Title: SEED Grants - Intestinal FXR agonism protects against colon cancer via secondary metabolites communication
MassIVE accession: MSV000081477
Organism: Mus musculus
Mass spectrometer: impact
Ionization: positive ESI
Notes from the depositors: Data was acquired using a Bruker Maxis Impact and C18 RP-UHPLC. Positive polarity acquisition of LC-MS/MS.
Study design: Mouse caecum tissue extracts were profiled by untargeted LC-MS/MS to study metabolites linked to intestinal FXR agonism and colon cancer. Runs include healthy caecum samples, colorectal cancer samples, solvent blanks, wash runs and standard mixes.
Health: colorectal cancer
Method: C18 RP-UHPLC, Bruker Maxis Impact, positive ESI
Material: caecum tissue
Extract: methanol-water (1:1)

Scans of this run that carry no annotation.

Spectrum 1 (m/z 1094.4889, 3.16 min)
# mass/charge|Abundance
1023.4276|12
877.3440|7
876.3512|14
822.3771|12
821.8646|30
821.3675|100
820.8666|86
812.8649|13
812.3671|12
811.8700|7
789.3468|10
765.3655|12
763.3408|7
705.3079|7
690.3481|12
618.3057|10
562.1983|9
544.1847|7
506.2297|10
505.2214|40
487.2187|10
447.1717|9
419.1942|9
418.1985|30
400.1774|11
388.1528|7
318.1301|8
290.1471|9
289.1511|38
274.1007|13
243.1446|14
232.1297|27
217.0791|27
175.1078|37
129.1016|7
118.0871|9

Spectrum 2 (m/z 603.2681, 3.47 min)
# mass/charge|Abundance
434.1775|1
433.1745|7
417.1679|4
416.1672|20
415.1637|100
281.0905|9
265.0811|1
264.0836|8
263.0799|85
246.0733|3
245.0693|37
228.0622|1
227.0585|18
209.0481|1

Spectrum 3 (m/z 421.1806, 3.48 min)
# mass/charge|Abundance
384.1722|2
383.1645|10
373.1818|1
355.1714|2
337.1600|3
252.0919|1
251.0858|4
249.0909|2
249.0603|2
234.0791|12
233.0761|100
215.0672|2
125.0962|1

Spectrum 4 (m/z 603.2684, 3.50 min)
# mass/charge|Abundance
453.1154|1
433.1802|7
419.1515|1
417.1588|3
416.1674|22
415.1627|78
414.2614|1
414.1494|1
413.2719|2
301.1338|1
286.0926|1
282.0942|2
281.0921|12
264.0832|8
263.0800|100
255.1179|1
254.1562|1
249.0597|1
246.0714|3
245.0700|49
228.0637|2
227.0598|21
209.0524|2

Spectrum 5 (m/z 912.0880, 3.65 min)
# mass/charge|Abundance
886.7877|6
886.4381|11
886.3373|4
886.1019|70
885.7734|78
885.4377|100
885.0992|37
879.7854|6
851.4396|5
803.0600|11
802.7188|13
802.3787|6
790.4017|5
783.7318|4
603.3012|6
565.2865|8
549.3477|4
501.2430|5
418.2299|7
383.1921|5
331.1981|6
326.1702|4
306.1398|8
270.1121|16
249.1252|17
244.1665|22
222.1383|6
221.1298|29
217.1073|5
213.0857|5
195.1075|5
136.0782|4
130.0853|5
120.0808|8
103.0557|4
101.0747|4

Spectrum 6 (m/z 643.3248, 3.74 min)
# mass/charge|Abundance
585.8228|78
527.0607|71
520.6732|80
501.0801|84
499.0157|64
480.6581|80
464.9286|67
435.1980|59
425.2943|88
415.7190|73
393.0603|100
391.0168|59
358.1822|63
315.9632|76
303.1198|71
233.0873|85
204.9791|63
197.0995|80
136.0737|61

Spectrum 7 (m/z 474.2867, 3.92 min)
# mass/charge|Abundance
465.8070|10
465.7605|7
439.2581|7
438.2448|42
410.7242|7
410.2422|11
400.2487|8
385.7404|9
343.2457|11
303.1826|7
298.1832|16
284.2019|8
282.1520|9
279.1718|21
275.1814|7
270.1940|8
270.1563|7
262.1318|8
253.1607|8
253.1358|7
228.1678|7
207.1667|7
186.0872|11
185.0927|8
168.0796|25
157.1090|7
143.1162|11
140.0800|8
132.1043|7
121.1036|7
121.0806|12
120.0816|100
115.0845|9
112.0850|15

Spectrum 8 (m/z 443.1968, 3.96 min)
# mass/charge|Abundance
443.1969|7
405.0640|5
391.0334|4
385.2298|4
364.9997|5
361.0393|4
357.0482|4
351.0350|4
316.1948|5
295.1087|12
287.0667|4
279.1563|4
279.0925|9
278.1061|6
277.0956|100
263.0599|9
261.0836|4
260.0873|12
259.0866|82
244.0622|4
242.0774|3
241.0743|35
239.0919|4
234.1697|6
230.0377|4
229.0845|4
225.1069|4
223.0972|5
223.0673|14
219.1766|4
219.1194|5
197.0773|4
158.1525|4
145.1053|4
124.9912|5

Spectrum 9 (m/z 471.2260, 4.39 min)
# mass/charge|Abundance
430.2896|4
425.2557|4
374.9774|4
373.0445|4
369.9294|4
369.0099|4
352.9279|5
347.0732|4
337.2025|4
337.1048|4
329.0543|4
326.9571|6
314.9687|5
309.1269|9
292.1183|13
291.1121|100
283.1009|7
278.9612|5
273.1007|40
256.0950|6
255.1669|6
255.0879|20
253.1398|9
251.0287|4
243.0851|5
237.0796|7
230.0420|5
217.0818|5
207.0663|5
200.8565|4
199.0702|6
185.0276|4
168.1461|5
105.0355|5

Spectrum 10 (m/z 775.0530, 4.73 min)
# mass/charge|Abundance
768.4072|7
768.2780|7
763.0574|6
754.4227|8
747.4039|7
732.6844|11
731.7590|7
731.6920|100
729.8934|8
702.7642|8
633.7731|19
604.7853|26
591.7447|8
573.2972|7
568.1972|7
538.6920|9
534.8467|6
490.9034|7
468.4835|8
450.8696|8
414.2344|7
410.9721|7
379.9569|8
367.2381|7
359.2242|6
359.1838|6
350.9768|13
329.1895|6
258.1403|11
228.1374|14
228.1044|8
217.0746|6
213.1265|8
205.0977|13
185.0986|6
136.0806|9

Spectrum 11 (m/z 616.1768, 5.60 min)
# mass/charge|Abundance
616.1765|100
614.1702|6
613.3501|3
559.1782|10
558.2004|5
558.1644|7
557.1616|36
556.1731|4
555.1707|5
472.9017|3
472.2559|3
466.8981|3
462.8796|3
456.0274|3
393.2711|2
380.0157|2
353.1649|3
310.9973|3
197.0351|2
145.0038|3
116.9939|2
105.0678|3

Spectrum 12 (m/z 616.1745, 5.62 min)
# mass/charge|Abundance
616.1762|100
601.1467|3
558.9955|3
558.1666|18
557.1622|36
555.1732|4
555.0003|3
498.1375|3
477.9987|3
466.8790|3
450.6631|3
445.9967|3
421.1793|3
415.1679|3
411.1451|4
408.8977|3
378.1380|4
365.1549|4
330.9996|3
281.1514|3
276.9221|3
244.8997|4
199.8661|3
156.9341|3
130.0375|4

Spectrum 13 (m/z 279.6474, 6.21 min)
# mass/charge|Abundance
257.1031|7
246.9974|4
240.0992|24
234.9870|7
216.9777|37
210.9701|6
208.9729|8
198.9691|19
190.9633|31
189.0447|6
185.0739|7
184.0738|100
181.0279|13
180.9552|14
179.0128|4
172.9532|11
167.0232|13
166.0592|6
165.0612|4
165.0049|8
162.9465|6
155.0358|4
154.9413|13
149.0108|11
139.0328|5
136.9315|17
135.9235|6
131.0005|5
126.0038|4
124.9990|33
112.9941|7
110.9764|7
104.1087|10
98.9948|4
86.0965|13
81.0706|5

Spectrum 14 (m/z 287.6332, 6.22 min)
# mass/charge|Abundance
274.9854|9
274.0110|24
272.9919|25
272.0223|9
270.9654|17
257.0153|10
256.0025|91
252.9554|25
244.9601|15
240.9608|30
240.0996|49
237.9919|77
235.9986|9
233.9282|14
232.9480|13
231.9279|20
226.9429|17
223.9952|15
214.9418|54
206.9331|11
196.9298|38
190.9639|17
188.9857|10
188.9254|24
184.0732|100
181.0227|18
178.9818|9
178.9183|22
170.9963|10
169.0142|9
158.9940|12
157.0191|9
140.9816|9
125.0003|74
105.0696|9
104.1091|16

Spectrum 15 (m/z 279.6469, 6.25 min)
# mass/charge|Abundance
267.9632|7
262.9605|6
246.9920|6
243.9409|6
240.1011|8
239.1089|7
234.9863|10
228.9803|25
225.0471|7
220.9924|6
216.9772|12
210.9670|9
208.9721|8
205.9271|6
198.9718|10
195.9354|6
193.0375|6
192.9535|8
190.9635|100
189.0416|9
188.9271|9
184.0752|57
182.8793|6
172.9961|8
172.9546|10
167.0221|10
165.0093|10
162.9486|16
154.9418|27
141.0233|8
136.9309|39
124.9997|20
118.9179|18
116.0660|6
112.9893|7
110.9933|6

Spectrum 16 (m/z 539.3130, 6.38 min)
# mass/charge|Abundance
521.3470|5
502.0629|4
493.1210|5
488.0911|4
484.2485|11
483.4164|5
483.2493|100
457.9872|5
439.2214|9
424.4990|6
404.1590|4
401.8763|5
367.2217|5
359.2542|7
357.1590|5
337.2726|31
337.2370|5
314.9581|5
292.8457|5
291.0086|5
269.1329|4
267.1367|7
253.1279|5
221.9813|7
219.2230|5
204.0475|4
199.0930|5
185.0819|5
184.9597|5
184.0746|40
146.9844|28
143.0937|6
104.1093|9
97.0996|5

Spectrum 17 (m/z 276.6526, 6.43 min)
# mass/charge|Abundance
274.2723|8
260.0786|14
256.0058|10
246.9843|8
240.1014|27
228.9784|15
222.0212|5
219.1154|5
216.9771|52
214.9637|7
213.9530|7
208.9684|5
198.9685|11
197.0874|6
196.9536|5
194.9480|7
190.9636|63
188.9277|11
185.0747|11
184.0736|100
183.0778|6
181.0249|21
180.9557|21
172.9650|10
172.9552|8
166.0635|9
154.9415|15
152.9085|5
149.0108|14
138.9661|5
136.9311|27
131.0030|7
124.9995|64
118.9216|9
112.9887|8
104.1085|25

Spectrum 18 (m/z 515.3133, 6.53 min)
# mass/charge|Abundance
515.3109|3
486.2753|1
485.7755|2
479.3334|2
478.3294|10
478.2614|1
467.2084|2
460.2512|6
459.2472|100
449.1971|2
437.1954|2
419.2523|2
415.2195|3
334.9597|2
314.2757|2
313.2737|29
296.9451|1
240.0996|2
228.9790|1
216.9787|5
198.9678|1
184.0733|5
180.9571|2
164.9933|1
162.9469|1
146.9818|15
104.1074|28
86.0974|2

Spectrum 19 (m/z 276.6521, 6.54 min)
# mass/charge|Abundance
258.0378|4
246.9899|7
237.9911|6
234.9855|9
232.9753|3
228.9791|20
217.9810|4
216.9785|56
210.9649|7
208.9730|13
198.9689|4
193.9590|4
192.9588|7
190.9633|52
185.0754|8
184.0737|100
180.9554|22
172.9509|4
167.0222|25
163.9471|4
162.9456|20
154.9408|13
149.0139|12
136.9305|21
135.9239|4
131.0023|7
125.0288|4
124.9989|26
121.0566|4
118.9224|12
112.9910|8
105.1092|9
104.1077|39
98.9845|3
86.0981|11
86.0820|3

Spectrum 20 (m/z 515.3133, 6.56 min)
# mass/charge|Abundance
515.3136|3
485.7773|3
479.3307|2
478.3278|11
478.2607|2
467.2089|1
460.2500|6
459.2476|100
449.1980|3
437.1948|1
419.2579|2
415.2196|3
334.9605|2
314.2763|3
313.2736|31
296.9438|1
273.0042|1
254.9914|1
246.9880|1
240.0998|2
216.9796|5
203.0464|1
198.9676|1
190.9640|1
184.0738|6
176.9914|2
164.9934|2
163.0147|1
162.9479|1
146.9818|14
105.1104|1
104.1075|33
86.0960|1

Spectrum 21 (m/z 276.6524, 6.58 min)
# mass/charge|Abundance
265.0616|7
249.9764|9
234.9890|8
232.9873|7
232.0290|7
228.9800|32
220.9878|7
216.9767|59
210.9723|22
208.9708|10
208.1109|6
198.9661|15
192.9561|14
190.9644|58
184.0738|100
172.9529|18
167.0234|9
163.0096|7
162.9485|19
154.9399|11
149.0135|41
139.0336|7
136.9304|13
134.9953|7
132.8418|8
130.0272|7
125.0000|25
123.0061|7
121.0191|9
119.0500|6
118.9265|10
112.9910|10
106.1113|7
104.1068|10
95.0877|7
86.0992|10

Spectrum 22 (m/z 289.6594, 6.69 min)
# mass/charge|Abundance
274.0144|18
272.9914|8
270.9634|7
256.0040|34
252.9574|13
246.9897|7
240.9559|9
240.0977|9
237.9912|22
232.9533|8
228.9790|15
226.0186|6
216.9789|40
214.9391|28
210.9688|9
208.9712|8
206.9272|6
198.9680|14
196.9263|18
192.9598|7
190.9637|56
184.0733|100
181.0269|9
180.9566|11
178.9194|8
172.9523|11
167.0219|16
162.9482|12
154.9422|10
149.0117|17
131.0029|9
124.9999|24
112.9912|16
104.1078|29
98.9868|7
86.0956|9

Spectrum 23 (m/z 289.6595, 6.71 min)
# mass/charge|Abundance
274.0134|15
272.9960|8
258.0168|6
256.0039|37
252.9584|10
246.9891|12
240.1013|18
237.9915|19
232.9502|13
229.9859|9
228.9785|16
216.9782|41
214.9411|54
210.9708|13
206.9338|6
206.0398|6
198.9663|14
196.9302|13
190.9625|19
188.9272|15
185.0737|11
184.0737|100
180.9586|22
178.9167|10
172.9524|13
170.9177|6
167.0220|14
162.9476|21
149.0112|20
136.9293|14
130.9999|14
125.0008|43
112.9916|14
104.1072|59
95.0874|8
86.0981|12

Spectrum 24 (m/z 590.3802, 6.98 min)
# mass/charge|Abundance
590.3867|28
572.3745|7
490.3047|3
456.2670|3
381.1680|3
359.0299|3
344.2757|3
295.0224|3
292.2317|3
291.2274|4
264.9080|3
261.2170|4
257.1354|3
248.2096|3
246.0625|4
237.8720|3
216.9727|3
205.1450|3
203.1507|3
193.1407|5
191.1815|3
191.1267|3
185.0807|6
185.0460|3
184.0746|100
181.1077|3
149.0149|3
136.1176|3
131.0693|3
124.9981|6
122.0583|3
104.1061|20
101.1016|3
87.0457|3

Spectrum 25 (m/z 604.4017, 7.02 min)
# mass/charge|Abundance
587.3748|7
546.3448|6
468.2361|5
425.6808|5
409.1237|4
342.3076|55
341.3044|100
335.2613|7
316.8712|4
302.1324|4
291.2307|37
277.0491|4
249.2559|5
248.2059|8
247.2041|27
236.9022|5
209.1186|5
207.1225|5
193.1239|6
184.0709|14
177.1258|6
175.0963|5
173.0250|8
165.0978|8
151.1082|4
148.0757|5
135.1183|8
135.0803|7
122.0648|5
121.0880|6
121.0635|14
103.0414|16
98.9839|10
93.0704|5
91.0602|5
87.0433|4

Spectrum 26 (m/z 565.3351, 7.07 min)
# mass/charge|Abundance
565.3386|100
563.6987|5
562.3162|5
524.3763|4
510.4254|4
508.3457|5
507.3272|4
504.2592|6
443.2669|6
427.0326|5
419.1029|6
356.7084|5
345.2245|5
341.3010|13
325.2633|4
311.3095|4
305.1274|4
267.1112|5
240.0984|5
240.0035|5
213.0844|4
212.0502|5
203.0171|5
184.0718|13
177.1063|4
164.9534|4
126.0286|4
104.1031|4

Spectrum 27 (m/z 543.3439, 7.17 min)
# mass/charge|Abundance
543.3448|3
513.8088|2
507.3636|2
506.3608|6
506.2932|1
488.2830|7
487.2795|100
477.2289|1
447.2888|1
443.2520|3
342.3081|2
341.3047|20
240.0986|2
216.9778|1
184.0733|2
164.9918|1
146.9819|11
104.1076|20
86.0984|2

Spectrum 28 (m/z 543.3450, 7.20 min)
# mass/charge|Abundance
543.3422|2
514.3088|1
513.8081|2
507.3640|2
506.3587|8
506.2920|1
488.2816|8
487.2786|100
477.2291|1
465.2286|1
443.2529|4
342.3081|2
341.3052|21
240.0991|2
216.9794|2
184.0724|3
164.9921|1
146.9821|14
104.1071|23
86.0985|2

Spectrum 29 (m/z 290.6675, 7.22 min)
# mass/charge|Abundance
273.0043|11
271.0121|6
265.0450|6
258.0433|9
243.1220|7
234.9905|9
231.9747|6
228.9789|19
226.0166|10
219.0592|7
216.9787|60
210.9704|15
198.9709|14
194.9656|6
192.9582|9
190.9650|20
187.9423|8
186.9321|6
184.0722|100
180.9630|19
173.1053|6
172.9486|14
167.0219|37
166.0630|11
161.0776|6
154.9444|10
149.0111|24
136.9962|6
136.9287|6
131.0378|7
131.0003|21
125.0008|21
112.9882|19
105.1365|6
104.1076|82
86.0978|10

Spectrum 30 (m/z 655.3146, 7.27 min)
# mass/charge|Abundance
655.3157|46
653.4142|8
653.3840|7
622.2950|5
601.2523|12
600.2576|36
599.2526|100
544.1965|34
543.3322|7
543.1944|74
487.1324|15
475.2116|5
469.1103|4
414.7430|6
370.1848|20
369.1812|51
342.8705|4
339.1674|12
329.2111|5
315.9994|6
314.1217|7
313.1188|62
283.1078|19
276.8825|6
271.1465|5
255.9582|5
227.0487|13
206.0558|6
194.2405|5
187.1439|5
184.0754|9
181.0274|34
175.0152|7
163.1219|6
143.0993|6
104.1051|11

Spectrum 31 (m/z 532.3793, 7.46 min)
# mass/charge|Abundance
532.3839|100
483.2777|16
474.3056|38
473.2983|93
440.5162|17
413.8549|14
398.3559|19
376.8273|16
373.2160|19
366.2197|13
341.2990|15
339.2154|32
334.1401|13
328.8037|13
318.9433|14
316.2075|21
310.1272|16
305.1662|17
244.9330|16
239.0560|16
225.0928|14
214.0899|24
205.0095|15
184.0719|17
173.8504|18
135.0058|15
125.0769|16
104.1039|13

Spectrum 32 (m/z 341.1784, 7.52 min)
# mass/charge|Abundance
341.1771|100
339.2837|6
303.1216|5
290.1181|5
283.1447|6
269.1027|5
267.0984|6
258.0073|5
254.0479|5
251.0950|6
243.0473|7
233.0752|8
229.0736|8
228.1010|5
225.1011|6
216.1024|6
211.0632|6
207.0531|7
201.0420|8
197.0863|7
189.0413|6
188.1405|5
185.1062|5
177.0425|5
165.0223|6
163.1090|5
160.9910|5
159.0368|5
149.0277|7
146.9955|8
143.9802|5
137.0322|7
130.9980|6
129.0686|7
105.0335|20
105.0002|7

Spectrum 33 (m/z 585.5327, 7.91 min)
# mass/charge|Abundance
558.0085|7
553.4046|15
552.3943|15
509.7322|6
363.0954|6
352.1790|7
341.1970|8
339.1594|7
337.1668|26
335.1586|19
327.1859|7
325.1484|5
321.2265|5
305.2661|8
304.2617|100
295.1882|6
275.0225|5
240.0962|7
229.1425|6
227.0354|6
226.0477|10
225.0414|9
194.0929|6
189.0036|13
184.0737|83
176.9834|7
174.9899|10
171.1014|5
171.0502|5
170.9950|11
169.0141|5
158.9904|7
130.0844|6
109.1078|6
104.1245|5
89.0600|5

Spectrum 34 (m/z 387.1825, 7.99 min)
# mass/charge|Abundance
369.2086|29
223.0278|39
213.0419|17
211.0255|19
209.0123|29
205.0182|18
203.0356|20
202.9983|25
201.0081|42
199.0207|21
191.0363|31
191.0016|56
189.0053|75
186.9905|32
185.0112|53
182.9953|18
181.0133|25
178.9794|18
176.9871|20
174.9888|100
170.9954|43
169.0147|24
168.9787|23
166.9997|48
164.9990|17
161.0101|25
158.9948|40
157.0152|23
154.9973|45
153.9919|47
149.0124|20
146.9942|18
143.0004|33
142.9789|32
140.9843|92
131.0015|39

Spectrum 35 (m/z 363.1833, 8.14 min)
# mass/charge|Abundance
361.1841|29
359.1634|18
211.0275|18
203.0188|20
201.0067|33
199.0286|15
197.0127|16
191.0065|34
189.0054|100
185.0107|18
183.0333|21
179.0347|16
179.0118|16
177.0167|16
176.9880|23
175.9977|14
174.9898|73
172.9956|14
171.0331|18
170.9968|49
169.0137|35
168.9830|19
167.0012|30
164.9996|19
163.0069|21
161.0120|32
159.0131|13
157.0154|39
156.9795|21
155.9859|15
155.0005|25
153.9930|24
143.0022|27
142.9771|19
140.9837|54
132.9975|14

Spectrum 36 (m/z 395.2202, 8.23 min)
# mass/charge|Abundance
367.2012|13
347.1908|14
327.1623|15
313.1670|23
209.0812|20
205.0183|18
203.0214|23
199.0298|29
191.0033|31
190.0068|14
189.0059|100
187.0254|16
185.0103|21
181.0539|31
179.0011|18
177.0065|26
176.9864|17
175.0256|14
174.9891|97
173.0097|44
170.9941|47
167.0351|20
163.0266|12
161.0118|12
158.9920|24
157.0164|14
150.9558|12
149.0162|14
148.9614|29
145.0199|13
143.0005|15
140.9885|15
139.9993|19
134.9951|15
131.0002|37
116.9805|27

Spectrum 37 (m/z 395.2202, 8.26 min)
# mass/charge|Abundance
367.1976|12
348.1909|10
327.1601|21
313.1676|10
209.0834|13
205.0160|12
203.0209|20
199.0240|25
195.0667|17
191.0163|24
191.0057|24
189.0063|88
187.0243|11
187.0048|12
185.0106|26
184.9832|10
181.0521|27
177.0054|50
176.9860|29
174.9900|100
173.0121|32
171.0295|11
170.9961|52
167.0362|13
161.0099|21
158.9959|24
158.0117|11
157.0171|20
156.9804|16
149.0104|19
148.9610|37
145.0150|23
142.9997|21
140.9864|12
130.9997|15
116.9843|18

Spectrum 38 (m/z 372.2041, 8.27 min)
# mass/charge|Abundance
347.1873|16
299.0659|13
287.0102|19
286.0103|15
285.0129|25
253.0728|14
203.0243|22
193.0168|20
191.0014|40
189.0059|72
185.0457|14
185.0096|22
181.0546|14
179.0007|17
177.0027|18
175.9916|13
174.9892|100
173.0117|31
170.9937|44
167.0351|33
163.0047|15
161.0114|14
160.9710|16
158.0103|12
157.0159|20
156.9788|22
153.0231|14
149.0101|20
148.9628|47
147.0103|18
145.0173|19
144.9931|14
142.9993|24
134.9931|13
130.9998|16
118.9798|12

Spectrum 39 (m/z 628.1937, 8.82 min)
# mass/charge|Abundance
625.0597|4
445.1234|6
375.0756|8
374.0699|4
373.0867|10
373.0470|5
372.1010|11
371.1036|21
360.0307|9
359.0313|28
357.0678|34
356.0725|25
355.0677|100
342.9964|5
341.0193|15
303.0226|12
301.0601|13
300.0657|20
299.0617|84
297.0855|7
286.9999|6
286.0091|7
285.0114|42
281.0515|17
269.9724|6
268.9780|9
268.0016|5
266.9963|19
245.1088|4
227.0390|5
227.0203|5
225.0433|52
224.0632|20
223.0636|62
216.0829|4
167.0569|8

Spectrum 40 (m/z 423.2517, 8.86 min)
# mass/charge|Abundance
395.2303|25
379.2187|13
341.1953|14
255.0862|13
223.1066|12
215.0567|14
213.0367|14
205.0213|13
203.0213|30
199.0285|23
193.0166|14
191.0255|28
190.9991|23
189.0079|62
185.0119|15
181.0506|28
177.0034|28
176.9863|30
174.9889|100
173.0085|18
170.9976|29
167.0357|13
165.0258|12
163.0257|15
160.9912|13
159.0160|12
158.9916|32
157.0163|15
156.9801|21
155.0378|19
153.0242|27
148.9626|20
145.0167|15
143.0001|23
131.0005|21
116.9841|14
